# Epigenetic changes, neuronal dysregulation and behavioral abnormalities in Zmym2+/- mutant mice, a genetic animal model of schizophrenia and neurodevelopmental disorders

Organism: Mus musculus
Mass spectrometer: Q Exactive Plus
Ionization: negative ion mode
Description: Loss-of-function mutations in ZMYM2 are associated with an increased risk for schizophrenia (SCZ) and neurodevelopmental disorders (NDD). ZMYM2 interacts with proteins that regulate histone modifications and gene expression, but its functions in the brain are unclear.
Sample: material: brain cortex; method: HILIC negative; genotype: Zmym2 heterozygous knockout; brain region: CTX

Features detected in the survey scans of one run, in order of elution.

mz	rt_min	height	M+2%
257.925	11.70	1.2e5	-
130.087	11.70	1.5e5	-
76.970	11.71	1.2e6	-
89.024	11.71	1.2e6	-
94.981	11.72	1.1e6	-
154.941	11.72	1.6e5	-
78.959	11.72	1.8e5	-
73.030	11.73	2.1e5	-
76.970	11.73	1.2e6	-
76.970	11.75	1.2e6	-
96.970	11.75	1.6e5	-
89.024	11.77	1.1e6	-
130.087	11.78	1.5e5	-
172.991	11.79	3.4e5	-
154.941	11.79	1.6e5	-
172.950	11.79	2.1e5	-
76.970	11.79	1.1e6	-
154.942	11.80	1.5e5	-
136.937	11.80	2.4e5	-
89.024	11.81	1.0e6	-
96.970	11.81	1.5e5	-
122.976	11.82	3.8e5	-
136.937	11.82	2.5e5	-
78.959	11.82	1.9e5	-
73.029	11.83	2.0e5	-
76.970	11.84	1.2e6	-
130.087	11.84	1.5e5	-
172.991	11.85	3.6e5	-
73.029	11.86	2.0e5	-
122.976	11.87	3.3e5	-
96.960	11.87	3.4e5	-
172.950	11.87	2.0e5	-
96.970	11.87	1.5e5	-
510.810	11.87	1.1e5	-
94.981	11.89	1.3e6	-
136.937	11.89	2.3e5	-
122.976	11.89	3.6e5	-
154.941	11.90	1.5e5	-
73.030	11.91	1.8e5	-
130.087	11.91	1.4e5	-
76.970	11.92	1.4e6	-
89.024	11.93	1.1e6	-
122.976	11.93	3.3e5	-
136.937	11.93	2.4e5	-
94.981	11.93	1.2e6	-
94.981	11.97	1.3e6	-
172.951	11.97	2.1e5	-
136.937	11.97	2.3e5	-
94.981	11.99	1.3e6	-
395.870	12.01	1.1e5	-
96.970	12.02	1.7e5	-
78.959	12.02	1.6e5	-
76.970	12.03	1.3e6	-
122.976	12.04	4.2e5	-
96.960	12.04	3.3e5	-
140.986	12.04	2.7e5	-
154.941	12.04	1.6e5	-
172.950	12.04	1.9e5	-
73.030	12.05	2.0e5	-
76.970	12.05	1.2e6	-
136.937	12.07	2.6e5	-
154.942	12.07	1.6e5	-
172.951	12.07	1.6e5	-
96.960	12.07	3.6e5	-
122.976	12.08	3.9e5	-
154.941	12.08	1.6e5	-
96.970	12.09	1.5e5	-
76.970	12.10	1.3e6	-
94.981	12.11	1.4e6	-
76.970	12.12	1.2e6	-
73.030	12.12	2.1e5	-
96.960	12.13	3.0e5	-
88.988	12.14	4.0e5	-
136.937	12.14	2.4e5	-
130.087	12.15	1.5e5	-
89.024	12.16	1.2e6	-
122.976	12.16	3.0e5	-
76.970	12.18	1.4e6	-
154.942	12.18	1.6e5	-
534.810	12.19	1.1e5	-
76.970	12.21	1.2e6	-
130.087	12.21	1.3e5	-
122.976	12.21	3.5e5	-
172.950	12.21	2.1e5	-
154.942	12.21	1.7e5	-
96.970	12.21	1.4e5	-
136.937	12.22	2.6e5	-
96.960	12.23	3.4e5	-
76.970	12.24	1.3e6	-
172.951	12.24	1.8e5	-
89.024	12.25	1.1e6	-
96.960	12.25	2.9e5	-
154.941	12.26	1.5e5	-
73.030	12.26	1.9e5	-
172.951	12.26	1.8e5	-
96.970	12.27	1.3e5	-
76.970	12.27	1.3e6	-
136.937	12.30	2.3e5	-
172.951	12.30	2.0e5	-
122.976	12.32	3.4e5	-
172.951	12.32	1.9e5	-
76.970	12.33	1.4e6	-
94.981	12.35	1.4e6	-
122.976	12.35	3.7e5	-
96.960	12.35	3.4e5	-
140.986	12.35	2.9e5	-
274.881	12.35	2.7e5	-
78.959	12.35	1.6e5	-
130.087	12.35	1.5e5	-
294.896	12.35	1.3e5	-
136.937	12.36	2.5e5	-
172.950	12.36	2.1e5	-
89.024	12.37	1.0e6	-
172.950	12.39	2.1e5	-
89.024	12.40	1.1e6	-
122.976	12.42	3.7e5	-
96.970	12.47	1.2e5	-
136.937	12.48	2.5e5	-
96.960	12.49	3.4e5	-
76.970	12.50	1.3e6	-
73.030	12.50	2.0e5	-
172.951	12.50	1.9e5	-
121.030	12.51	1.1e5	-
172.964	12.51	2.0e5	-
130.087	12.53	1.4e5	-
89.024	12.54	1.2e6	-
172.950	12.54	1.9e5	-
122.976	12.56	3.3e5	-
96.960	12.56	3.2e5	-
94.981	12.57	1.4e6	-
76.970	12.57	1.2e6	-
122.976	12.57	3.0e5	-
136.937	12.57	2.5e5	-
78.959	12.59	1.5e5	-
155.002	12.59	1.1e5	-
154.942	12.59	1.5e5	-
122.976	12.60	3.3e5	-
122.976	12.63	3.2e5	-
154.941	12.63	1.5e5	-
76.970	12.64	1.2e6	-
130.087	12.64	1.6e5	-
73.030	12.65	1.8e5	-
78.959	12.66	1.6e5	-
140.986	12.67	2.4e5	-
73.030	12.67	2.0e5	-
122.976	12.68	3.3e5	-
172.952	12.68	1.8e5	-
136.937	12.69	2.8e5	-
73.030	12.69	2.0e5	-
78.959	12.71	1.6e5	-
122.976	12.71	3.3e5	-
76.970	12.72	1.3e6	-
96.960	12.72	3.3e5	-
491.802	12.72	1.2e5	-
89.024	12.73	1.1e6	-
136.937	12.73	2.9e5	-
76.970	12.74	1.2e6	-
508.813	12.77	4.0e5	-
551.769	12.77	1.3e5	-
552.766	12.77	1.1e5	-
94.981	12.78	1.3e6	-
73.030	12.80	2.1e5	-
94.981	12.81	1.3e6	-
136.937	12.82	2.8e5	-
88.988	12.82	4.2e5	-
96.960	12.82	3.5e5	-
235.921	12.82	1.5e5	-
122.976	12.83	3.6e5	-
172.950	12.83	2.1e5	-
78.959	12.83	1.8e5	-
154.941	12.83	1.8e5	-
73.029	12.83	1.7e5	-
89.024	12.84	1.2e6	-
73.029	12.85	1.8e5	-
76.970	12.86	1.3e6	-
96.970	12.88	1.5e5	-
88.988	12.88	4.0e5	-
73.030	12.88	1.9e5	-
154.942	12.91	1.6e5	-
122.976	12.91	3.5e5	-
172.951	12.91	1.9e5	-
73.029	12.92	1.9e5	-
154.942	12.93	1.6e5	-
96.970	12.95	1.1e5	-
76.970	12.96	1.3e6	-
154.941	12.96	1.7e5	-
73.030	12.97	2.2e5	-
172.951	12.99	1.9e5	-
76.970	12.99	1.1e6	-
136.937	13.00	2.6e5	-
96.960	13.00	3.0e5	-
96.970	13.00	1.5e5	-
76.970	13.02	1.3e6	-
122.976	13.02	3.4e5	-
172.950	13.02	2.0e5	-
154.941	13.02	1.6e5	-
136.937	13.02	2.5e5	-
89.024	13.04	1.1e6	-
136.937	13.04	2.5e5	-
78.959	13.04	1.5e5	-
73.030	13.06	2.0e5	-
89.024	13.07	1.1e6	-
96.960	13.07	3.3e5	-
154.941	13.08	1.7e5	-
89.024	13.09	1.0e6	-
122.976	13.09	3.7e5	-
413.825	13.09	2.7e5	-
89.024	13.12	1.1e6	-
73.030	13.13	1.7e5	-
136.937	13.14	2.5e5	-
96.960	13.15	3.1e5	-
172.950	13.15	1.9e5	-
154.942	13.15	1.6e5	-
154.942	13.16	1.6e5	-
96.960	13.16	2.6e5	-
432.833	13.19	1.4e5	-
96.970	13.19	1.4e5	-
73.029	13.20	1.9e5	-
76.970	13.20	1.3e6	-
89.024	13.21	1.1e6	-
412.826	13.22	8.7e5	-
372.866	13.22	3.7e5	-
353.858	13.22	2.8e5	-
172.966	13.22	2.4e5	-
154.954	13.22	1.5e5	-
78.959	13.22	1.5e5	-
430.836	13.23	5.7e5	-
136.937	13.23	2.7e5	-
414.822	13.23	2.0e5	-
73.029	13.23	1.8e5	-
154.942	13.23	1.6e5	-
130.087	13.23	1.4e5	-
509.813	13.24	1.6e5	-
122.976	13.25	3.7e5	-
73.029	13.26	1.9e5	-
78.959	13.26	1.4e5	-
96.970	13.27	1.3e5	-
89.024	13.27	1.1e6	-
96.960	13.27	3.2e5	-
172.950	13.27	2.1e5	-
73.030	13.28	2.0e5	-
76.970	13.29	1.4e6	-
89.024	13.29	1.0e6	-
76.970	13.31	1.2e6	-
136.937	13.31	2.5e5	-
628.749	13.31	1.5e5	-
122.976	13.31	3.7e5	-
96.960	13.31	3.4e5	-
172.951	13.32	2.0e5	-
154.941	13.33	1.7e5	-
89.024	13.34	1.0e6	-
96.960	13.36	3.1e5	-
163.986	13.36	3.0e5	-
172.991	13.36	3.0e5	-
73.030	13.36	2.1e5	-
154.941	13.36	1.7e5	-
76.970	13.37	1.3e6	-
154.942	13.38	1.7e5	-
172.951	13.38	2.2e5	-
136.937	13.40	3.3e5	-
172.951	13.40	2.1e5	-
130.087	13.41	1.3e5	-
122.976	13.41	3.9e5	-
96.960	13.41	3.2e5	-
96.970	13.41	1.4e5	-
96.970	13.42	1.5e5	-
89.024	13.44	1.1e6	-
154.954	13.44	1.4e5	-
172.951	13.45	1.8e5	-
295.888	13.45	1.8e5	-
96.970	13.49	1.5e5	-
154.941	13.50	1.7e5	-
73.030	13.51	2.1e5	-
96.960	13.52	3.2e5	-
234.922	13.53	1.3e6	-
310.902	13.53	1.2e6	-
94.981	13.53	1.1e6	-
294.889	13.53	1.1e6	-
88.988	13.53	4.2e5	-
140.986	13.53	3.1e5	-
311.902	13.53	2.4e5	-
354.855	13.53	2.1e5	-
73.029	13.53	1.9e5	-
286.912	13.53	1.2e5	-
78.959	13.53	1.8e5	-
96.970	13.53	1.5e5	-
76.970	13.54	1.2e6	-
312.899	13.55	1.9e5	-
89.024	13.56	1.0e6	-
352.859	13.57	1.2e6	-
136.937	13.57	4.0e5	-
490.803	13.57	3.0e5	-
172.951	13.57	2.1e5	-
550.769	13.57	3.1e5	-
96.970	13.58	1.3e5	-
76.970	13.58	1.2e6	-
96.960	13.59	3.6e5	-
172.950	13.59	2.1e5	-
154.941	13.59	1.6e5	-
73.030	13.60	2.2e5	-
136.937	13.61	2.2e5	-
89.024	13.61	1.0e6	-
154.942	13.62	1.6e5	-
76.970	13.63	1.3e6	-
89.024	13.63	1.0e6	-
154.941	13.63	1.5e5	-
172.951	13.64	2.0e5	-
76.970	13.65	1.2e6	-
73.030	13.66	2.0e5	-
122.976	13.68	3.2e5	-
76.970	13.69	1.3e6	-
76.970	13.71	1.4e6	-
73.030	13.72	2.1e5	-
88.988	13.73	3.5e5	-
122.976	13.74	3.9e5	-
96.960	13.76	2.9e5	-
391.909	13.76	1.2e5	-
154.942	13.77	1.7e5	-
76.970	13.77	1.3e6	-
136.937	13.77	2.8e5	-
73.030	13.77	2.0e5	-
122.976	13.79	4.4e5	-
172.951	13.79	2.2e5	-
136.937	13.79	2.8e5	-
73.030	13.80	2.2e5	-
89.024	13.81	1.0e6	-
154.941	13.81	1.8e5	-
122.976	13.82	5.7e5	-
172.991	13.82	5.6e5	-
96.960	13.82	2.5e5	-
313.931	13.82	1.9e5	-
172.951	13.83	2.5e5	-
136.991	13.83	1.3e5	-
136.937	13.85	2.8e5	-
122.976	13.86	6.6e5	-
154.954	13.86	1.7e5	-
136.937	13.88	3.2e5	-
154.941	13.88	2.0e5	-
78.959	13.88	1.4e5	-
175.955	13.88	1.3e5	-
73.030	13.88	2.2e5	-
168.963	13.88	1.4e5	-
122.976	13.89	7.3e5	-
130.087	13.89	1.7e5	-
96.970	13.89	1.2e5	-
121.030	13.89	1.1e5	-
163.986	13.90	4.8e5	-
156.952	13.90	3.2e5	-
172.950	13.90	2.5e5	-
172.738	13.90	1.2e5	-
136.937	13.91	3.1e5	-
89.024	13.91	8.9e5	-
73.030	13.93	2.3e5	-
95.980	13.94	1.2e5	-
122.976	13.95	9.3e5	-
241.980	13.97	3.1e5	-
122.976	13.97	9.2e5	-
96.960	13.97	2.3e5	-
154.942	13.97	1.8e5	-
77.970	13.98	1.3e5	-
89.024	13.99	8.9e5	-
154.941	13.99	2.0e5	-
95.980	13.99	1.2e5	-
136.937	13.99	3.1e5	-
122.976	14.00	1.0e6	-
96.960	14.00	2.3e5	-
73.030	14.02	2.6e5	-
99.009	14.02	1.2e5	-
88.988	14.03	2.9e5	-
154.941	14.04	1.8e5	-
172.951	14.05	2.0e5	-
136.937	14.05	2.9e5	-
172.968	14.06	1.5e5	-
136.937	14.07	2.6e5	-
89.024	14.08	8.8e5	-
122.976	14.08	1.1e6	-
96.960	14.11	2.1e5	-
122.976	14.11	1.1e6	-
95.980	14.11	1.1e5	-
136.937	14.12	2.8e5	-
173.009	14.12	1.3e5	-
89.024	14.14	8.0e5	-
73.030	14.14	2.7e5	-
172.951	14.14	2.1e5	-
154.942	14.15	1.7e5	-
95.980	14.15	1.2e5	-
122.976	14.15	1.2e6	-
96.960	14.15	1.8e5	-
154.942	14.17	1.8e5	-
136.937	14.17	3.0e5	-
118.041	14.17	2.6e5	-
172.951	14.17	2.0e5	-
122.976	14.19	1.3e6	-
89.024	14.20	7.8e5	-
78.967	14.21	1.2e5	-
122.976	14.23	1.3e6	-
77.970	14.23	1.6e5	-
364.239	14.23	1.2e5	-
154.954	14.23	1.6e5	-
89.024	14.24	7.3e5	-
